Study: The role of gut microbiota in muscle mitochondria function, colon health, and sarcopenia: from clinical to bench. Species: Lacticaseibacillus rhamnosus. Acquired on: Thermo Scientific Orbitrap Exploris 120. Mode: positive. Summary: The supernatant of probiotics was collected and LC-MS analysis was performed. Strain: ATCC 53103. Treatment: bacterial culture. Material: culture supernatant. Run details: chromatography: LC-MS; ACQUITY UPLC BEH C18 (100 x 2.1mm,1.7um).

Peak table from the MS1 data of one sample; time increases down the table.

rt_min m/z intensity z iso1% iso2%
2.17 798.9 1.7e6 - - -
2.17 617.3 1.7e6 - - -
2.17 885.2 1.6e6 - - -
2.17 613.4 1.4e6 - - -
2.17 591.9 1.3e6 - - -
2.17 679.9 1.1e6 - - -
2.17 243.1 1.1e6 - - -
2.17 642.9 1.0e6 - - -
2.17 788.5 9.4e5 - - -
2.17 613.9 8.5e5 - - -
2.17 664.9 7.0e5 - - -
2.17 760.4 6.8e5 - - -
2.17 746.0 5.4e5 - - -
2.17 702.4 5.1e5 - - -
2.17 772.1 4.8e5 - - -
2.18 812.9 7.6e6 1 21 -
2.18 827.9 6.2e6 - - -
2.18 597.9 4.5e6 1 27 -
2.18 840.9 3.4e6 - - -
2.18 826.5 3.2e6 - - -
2.18 825.9 2.9e6 1 58 -
2.18 869.9 2.9e6 - - -
2.18 1106.6 2.7e6 1 43 -
2.18 811.8 2.6e6 - - -
2.18 121.1 1.9e6 - - -
2.18 831.9 1.1e6 - - -
2.18 788.2 1.1e6 - - -
2.18 863.6 1.1e6 - - -
2.18 787.8 1.1e6 - - -
2.18 788.8 1.0e6 - - -
2.18 817.9 1.0e6 - - -
2.18 648.4 9.2e5 - - -
2.18 337.2 8.3e5 - - -
2.18 776.4 7.7e5 1 69 -
2.18 724.4 7.5e5 - - -
2.18 792.2 7.5e5 - - -
2.18 506.3 6.9e5 - - -
2.18 874.1 6.8e5 - - -
2.19 827.2 7.5e6 1 56 -
2.19 841.2 4.1e6 - - -
2.19 840.5 3.9e6 1 72 -
2.19 855.2 3.8e6 1 75 -
2.19 1150.7 2.1e6 1 67 -
2.19 745.4 2.0e6 1 35 -
2.19 874.6 1.0e6 - - -
2.19 816.8 9.9e5 - - -
2.19 803.2 9.7e5 1 77 -
2.19 846.5 8.7e5 - - -
2.19 846.9 8.6e5 - - -
2.19 658.9 7.6e5 - - -
2.19 896.3 5.7e5 - - -
2.19 919.5 5.7e5 - - -
2.19 806.8 5.4e5 - - -
2.19 903.6 4.8e5 - - -
2.20 630.4 5.1e6 - - -
2.20 855.9 4.6e6 - - -
2.20 855.5 4.6e6 - - -
2.20 870.2 3.7e6 - - -
2.20 619.9 3.7e6 - - -
2.20 870.5 3.6e6 - - -
2.20 884.9 3.2e6 - - -
2.20 899.2 2.1e6 - - -
2.20 135.1 1.4e6 - - -
2.20 833.5 1.3e6 - - -
2.20 738.9 1.3e6 - - -
2.20 302.2 1.3e6 - - -
2.20 225.2 1.2e6 - - -
2.20 818.5 1.1e6 - - -
2.20 1194.7 1.1e6 - - -
2.20 803.5 1.1e6 1 66 -
2.20 295.2 1.0e6 - - -
2.20 232.1 1.0e6 - - -
2.20 852.5 1.0e6 - - -
2.20 658.4 1.0e6 - - -
2.20 818.9 9.9e5 - - -
2.20 635.4 8.8e5 - - -
2.20 324.2 8.3e5 - - -
2.20 817.2 8.2e5 - - -
2.20 802.8 7.5e5 - - -
2.20 832.2 7.4e5 - - -
2.20 802.5 6.7e5 - - -
2.20 837.5 6.5e5 - - -
2.20 936.9 5.5e5 - - -
2.21 818.2 1.5e6 - - -
2.21 816.5 8.7e5 - - -
2.21 346.2 7.5e5 - - -
2.21 789.9 5.3e5 - - -
2.21 910.8 4.7e5 - - -
2.22 833.2 1.3e6 1 39 -
2.22 848.2 1.2e6 - - -
2.22 660.9 1.1e6 - - -
2.22 692.4 8.4e5 - - -
2.23 899.6 3.0e6 - - -
2.23 884.6 2.9e6 1 80 -
2.23 885.2 2.9e6 - - -
2.23 153.1 1.8e6 - - -
2.23 336.1 1.5e6 - - -
2.23 832.9 1.1e6 - - -
2.23 252.1 9.4e5 - - -
2.23 861.2 8.9e5 - - -
2.23 674.9 8.6e5 - - -
2.23 1195.7 7.0e5 - - -
2.23 342.2 6.4e5 - - -
2.23 336.2 6.2e5 - - -
2.24 886.6 7.1e6 - - -
2.24 72.4 4.2e6 - - -
2.24 899.9 3.5e6 - - -
2.24 620.4 3.4e6 - - -
2.24 913.9 2.6e6 - - -
2.24 870.9 2.6e6 - - -
2.24 900.2 2.0e6 - - -
2.24 174.1 2.0e6 - - -
2.24 238.1 1.7e6 - - -
2.24 862.9 1.5e6 - - -
2.24 861.9 1.5e6 - - -
2.24 701.9 1.4e6 - - -
2.24 745.5 1.3e6 - - -
2.24 664.4 1.3e6 - - -
2.24 831.2 1.2e6 - - -
2.24 863.3 1.2e6 - - -
2.24 847.2 8.4e5 - - -
2.26 199.1 7.5e5 - - -
2.28 901.2 7.3e6 - - -
2.28 404.1 4.5e6 - - -
2.28 258.1 1.0e6 - - -
2.28 891.2 9.5e5 - - -
2.29 74.8 4.7e6 - - -
2.29 914.2 4.6e6 - - -
2.29 914.9 3.4e6 - - -
2.29 767.5 2.8e6 1 68 -
2.29 929.2 2.7e6 - - -
2.29 723.9 2.5e6 - - -
2.29 226.1 2.4e6 - - -
2.29 928.6 2.4e6 - - -
2.29 862.6 2.2e6 - - -
2.29 491.3 2.1e6 - - -
2.29 768.0 2.1e6 - - -
2.29 914.6 2.1e6 - - -
2.29 746.0 2.0e6 - - -
2.29 891.9 1.7e6 - - -
2.29 905.2 1.4e6 - - -
2.29 683.4 1.4e6 - - -
2.29 702.3 1.3e6 - - -
2.29 958.1 1.0e6 - - -
2.29 896.6 9.7e5 - - -
2.29 892.3 9.5e5 - - -
2.29 165.1 7.7e5 - - -
2.29 980.7 7.1e5 - - -
2.30 930.3 7.7e6 1 31 -
2.30 217.1 2.4e6 - - -
2.30 253.1 1.6e6 - - -
2.30 790.0 1.3e6 - - -
2.30 231.1 9.8e5 - - -
2.31 929.9 7.5e6 1 58 -
2.31 930.6 7.5e6 - - -
2.31 945.3 6.5e6 - - -
2.31 109.1 3.2e6 - - -
2.31 943.6 3.1e6 - - -
2.31 929.6 2.6e6 - - -
2.31 943.9 2.5e6 - - -
2.31 812.0 2.3e6 - - -
2.31 473.3 2.3e6 - - -
2.31 943.3 2.0e6 - - -
2.31 906.2 2.0e6 - - -
2.31 789.5 2.0e6 - - -
2.31 213.1 1.7e6 - - -
2.31 892.6 1.6e6 - - -
2.31 175.1 1.6e6 - - -
2.31 86.1 1.5e6 - - -
2.31 906.9 1.3e6 - - -
2.31 441.2 1.3e6 - - -
2.31 99.0 7.6e5 - - -
2.32 944.9 5.6e6 1 40 -
2.32 944.6 5.1e6 1 72 -
2.32 162.1 4.3e6 - - -
2.32 77.3 4.0e6 - - -
2.32 132.1 2.9e6 - - -
2.32 552.4 2.7e6 - - -
2.32 332.2 2.6e6 - - -
2.32 958.6 1.9e6 - - -
2.32 90.0 1.8e6 - - -
2.32 921.3 1.5e6 - - -
2.32 243.1 1.5e6 - - -
2.32 116.1 1.0e6 - - -
2.33 959.6 6.9e6 1 22 -
2.33 959.9 5.2e6 - - -
2.33 407.2 5.0e6 1 24 -
2.33 959.3 4.7e6 1 58 -
2.33 974.3 4.1e6 - - -
2.33 284.1 3.0e6 - - -
2.33 958.3 2.6e6 - - -
2.33 911.5 2.6e6 - - -
2.33 928.9 2.6e6 - - -
2.33 291.2 2.4e6 - - -
2.33 834.0 1.7e6 - - -
2.33 921.6 1.4e6 - - -
2.33 972.9 1.4e6 - - -
2.33 342.2 1.4e6 - - -
2.33 812.5 1.3e6 - - -
2.33 705.9 1.2e6 - - -
2.33 166.1 9.0e5 - - -
2.34 446.2 3.1e6 - - -
2.34 237.1 2.1e6 - - -
2.35 974.6 4.3e6 - - -
2.35 974.0 3.4e6 - - -
2.35 707.9 3.1e6 - - -
2.35 989.3 2.6e6 - - -
2.35 958.9 1.6e6 - - -
2.35 227.1 1.3e6 - - -
2.37 989.0 4.3e6 - - -
2.37 79.7 4.1e6 - - -
2.37 697.4 2.1e6 - - -
2.37 484.3 1.7e6 - - -
2.37 172.1 1.3e6 - - -
2.37 674.9 1.1e6 - - -
2.38 748.9 5.1e6 1 40 -
2.38 82.2 4.9e6 - - -
2.38 988.6 4.8e6 - - -
2.38 84.6 3.9e6 - - -
2.38 741.4 3.7e6 - - -
2.38 749.4 3.1e6 - - -
2.38 1004.0 3.1e6 - - -
2.38 726.9 3.1e6 - - -
2.38 727.4 3.1e6 - - -
2.38 719.4 3.0e6 - - -
2.38 685.9 2.9e6 - - -
2.38 205.1 2.9e6 - - -
2.38 727.9 2.6e6 - - -
2.38 708.4 2.5e6 - - -
2.38 1018.6 2.4e6 - - -
2.38 1003.6 2.2e6 - - -
2.38 833.5 1.9e6 - - -
2.38 878.1 1.7e6 - - -
2.38 877.6 1.7e6 - - -
2.38 719.9 1.6e6 - - -
2.38 757.3 1.3e6 - - -
2.38 746.3 1.2e6 - - -
2.38 705.4 1.0e6 - - -
2.39 215.1 1.2e6 - - -
2.40 86.9 6.9e6 - - -
2.40 483.6 4.9e6 - - -
2.40 266.1 3.9e6 - - -
2.40 770.9 3.8e6 - - -
2.40 251.1 3.7e6 - - -
2.40 792.9 2.8e6 - - -
2.40 793.4 2.3e6 - - -
2.40 704.9 2.0e6 - - -
2.40 682.9 1.8e6 - - -
2.40 231.1 1.7e6 - - -
2.40 729.9 1.7e6 - - -
2.41 112.1 5.5e6 - - -
2.41 499.0 4.3e6 - - -
2.41 484.0 3.0e6 - - -
2.41 87.1 2.5e6 - - -
2.41 469.0 1.8e6 - - -
2.41 282.1 9.8e5 - - -
2.41 756.1 8.7e5 - - -
2.42 235.1 1.8e6 - - -
2.42 203.1 1.6e6 - - -
2.42 469.3 1.1e6 - - -
2.43 288.2 2.4e6 - - -
2.44 233.1 7.0e6 - - -
2.45 109.1 2.6e6 - - -
2.45 814.9 2.5e6 - - -
2.45 318.2 1.1e6 - - -
2.45 415.2 8.1e5 - - -
2.45 340.2 6.1e5 - - -
2.46 230.1 2.4e6 - - -
2.46 808.0 1.0e6 - - -
2.48 89.4 5.6e6 - - -
2.48 91.8 4.2e6 - - -
2.48 770.9 3.6e6 - - -
2.48 94.3 3.2e6 - - -
2.48 771.4 2.5e6 - - -
2.48 815.5 2.2e6 - - -
2.48 785.5 2.2e6 - - -
2.48 837.0 2.0e6 - - -
2.48 89.5 2.0e6 - - -
2.48 96.7 1.8e6 - - -
2.48 702.4 1.5e6 - - -
2.48 794.0 1.0e6 - - -
2.49 393.2 7.0e6 1 24 -
2.49 127.1 4.7e6 - - -
2.49 573.0 3.3e6 - - -
2.49 287.2 2.2e6 - - -
2.49 303.2 1.0e6 - - -
2.49 724.4 9.1e5 - - -
2.50 218.1 3.8e6 - - -
2.50 293.2 2.6e6 - - -
2.50 338.2 1.9e6 - - -
2.50 199.1 1.9e6 - - -
2.50 99.1 1.6e6 - - -
2.50 216.1 1.6e6 - - -
2.50 807.5 1.4e6 - - -
2.50 391.2 1.2e6 - - -
2.50 238.1 1.1e6 - - -
2.50 753.0 5.0e5 - - -
2.51 529.0 1.1e6 - - -
2.52 537.0 1.6e6 - - -
2.52 807.0 1.4e6 - - -
2.52 269.2 1.3e6 - - -
2.52 246.2 6.4e5 - - -
2.53 439.3 3.1e6 - - -
2.53 324.2 1.1e6 - - -
2.53 584.4 9.2e5 - - -
2.54 850.5 3.0e6 - - -
2.54 938.1 2.5e6 - - -
2.54 302.1 2.2e6 - - -
2.54 194.2 1.2e6 - - -
2.54 99.2 1.0e6 - - -
2.54 186.1 7.7e5 - - -
2.54 747.4 7.3e5 - - -
2.54 234.1 6.7e5 - - -
2.55 645.7 7.8e6 - - -
2.55 660.4 5.4e6 - - -
2.55 981.6 1.5e6 - - -
2.55 578.7 1.0e6 - - -
2.55 762.9 6.0e5 - - -
2.55 268.1 5.4e5 - - -
2.55 407.2 5.3e5 - - -
2.56 227.1 5.6e6 - - -
2.56 674.7 5.3e6 - - -
2.56 182.1 2.9e6 - - -
2.56 244.1 2.7e6 - - -
2.56 226.1 1.9e6 - - -
2.56 193.1 1.5e6 - - -
2.56 385.2 1.1e6 - - -
2.56 179.1 9.1e5 - - -
2.56 595.7 7.7e5 - - -
2.56 608.0 6.8e5 - - -
2.56 720.9 6.3e5 - - -
2.56 260.1 6.1e5 - - -
2.56 775.5 4.9e5 - - -
2.56 838.0 4.8e5 - - -
2.58 674.4 4.9e6 1 29 -
2.58 894.0 4.0e6 - - -
2.58 689.8 2.0e6 - - -
2.58 204.1 1.1e6 - - -
2.58 174.1 1.1e6 - - -
2.58 236.1 9.8e5 - - -
2.58 185.1 9.6e5 - - -
2.58 1024.6 9.5e5 - - -
2.58 903.0 9.2e5 - - -
2.58 903.5 8.8e5 - - -
2.58 982.1 6.3e5 - - -
2.58 71.7 5.6e5 - - -
2.58 581.4 4.8e5 - - -
2.59 959.1 5.1e6 1 27 -
2.59 958.6 4.5e6 1 52 -
2.59 689.1 3.6e6 1 26 -
2.59 689.4 3.0e6 - - -
2.59 187.1 2.8e6 - - -
2.59 703.8 1.7e6 - - -
2.59 704.4 1.3e6 - - -
2.59 101.6 5.6e5 - - -
2.60 609.4 5.2e6 1 36 -
2.60 718.4 1.5e6 - - -
2.60 274.2 1.1e6 - - -
2.60 647.3 8.2e5 - - -
2.60 399.3 7.2e5 - - -
2.60 786.5 5.1e5 - - -
2.61 153.1 2.8e6 - - -
2.61 139.1 1.8e6 - - -
2.61 540.3 1.1e6 - - -
2.61 742.4 1.1e6 1 38 -
2.61 338.2 1.1e6 - - -
2.61 276.1 9.6e5 - - -
2.61 298.1 8.1e5 - - -
2.61 288.2 7.3e5 - - -
2.61 165.1 6.9e5 - - -
2.61 299.1 5.5e5 - - -
2.62 256.2 6.4e6 - - -
2.62 259.2 5.6e6 - - -
2.62 149.1 5.2e6 - - -
2.62 379.2 4.0e6 1 17 16
2.62 74.1 4.0e6 - - -
2.62 675.1 3.9e6 - - -
2.62 328.2 3.7e6 1 24 -
2.62 131.1 3.2e6 - - -
2.62 981.1 2.9e6 - - -
2.62 980.6 2.7e6 - - -
2.62 262.1 2.4e6 - - -
2.62 270.1 2.0e6 1 13 -
2.62 103.1 1.9e6 - - -
2.62 254.1 1.8e6 - - -
2.62 1003.1 1.7e6 1 32 -
2.62 190.1 1.5e6 - - -
2.62 1002.6 1.5e6 1 68 -
2.62 519.2 1.2e6 - - -
2.62 401.2 1.1e6 - - -
2.62 277.1 1.0e6 - - -
2.62 304.2 9.4e5 - - -
2.62 1025.1 9.4e5 - - -
2.62 719.1 7.3e5 - - -
2.62 300.0 7.1e5 - - -
2.62 147.1 7.0e5 - - -
2.62 107.0 6.0e5 - - -
2.62 326.2 5.9e5 - - -
2.62 464.3 5.8e5 - - -
2.62 241.1 5.7e5 - - -
